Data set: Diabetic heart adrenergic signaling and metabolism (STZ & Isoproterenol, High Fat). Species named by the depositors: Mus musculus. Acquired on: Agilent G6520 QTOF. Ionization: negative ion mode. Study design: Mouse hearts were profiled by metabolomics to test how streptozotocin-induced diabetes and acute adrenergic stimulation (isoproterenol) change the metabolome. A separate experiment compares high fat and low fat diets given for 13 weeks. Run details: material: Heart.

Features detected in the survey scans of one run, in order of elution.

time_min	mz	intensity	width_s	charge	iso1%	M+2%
9.61	515.252	6.6e2	59	-	-	-
9.63	276.034	1.0e3	20	-	-	-
9.63	138.931	7.7e2	11	-	-	-
9.63	168.824	7.6e2	32	-	-	-
9.64	432.240	8.2e2	30	-	-	-
9.64	241.201	6.7e2	14	-	-	-
9.66	199.792	9.5e2	65	-	-	-
9.66	392.270	8.4e2	25	-	-	-
9.66	195.894	6.8e2	10	-	-	-
9.68	234.909	7.5e2	12	-	-	-
9.68	180.981	7.2e2	33	-	-	-
9.69	234.907	6.5e2	10	-	-	-
9.69	255.808	6.4e2	6	-	-	-
9.71	193.042	8.7e2	51	-	-	-
9.71	253.006	7.6e2	11	-	-	-
9.73	234.985	7.4e2	76	-	-	-
9.73	317.080	7.0e2	11	-	-	-
9.73	415.163	6.7e2	6	-	-	-
9.73	265.013	6.5e2	18	-	-	-
9.74	406.139	1.2e3	49	-	-	-
9.76	444.112	1.0e3	99	-	-	-
9.76	711.909	8.5e2	53	-	-	-
9.76	502.232	7.3e2	10	-	-	-
9.76	332.085	6.9e2	12	-	-	-
9.78	276.036	1.3e3	7	-	-	-
9.78	173.945	1.0e3	6	-	-	-
9.78	174.940	9.4e2	6	-	-	-
9.79	177.029	1.0e3	4	-	-	-
9.79	521.082	6.9e2	11	-	-	-
9.79	155.936	6.5e2	61	-	-	-
9.81	192.056	9.4e2	22	-	-	-
9.83	198.881	1.2e3	82	-	-	-
9.84	326.015	8.9e2	45	-	-	-
9.84	230.901	8.7e2	10	-	-	-
9.84	195.896	7.8e2	13	-	-	-
9.84	272.868	7.2e2	27	-	-	-
9.86	487.258	1.2e3	29	-	-	-
9.86	991.912	1.0e3	111	-	-	-
9.86	233.911	8.6e2	21	-	-	-
9.86	389.110	7.6e2	20	-	-	-
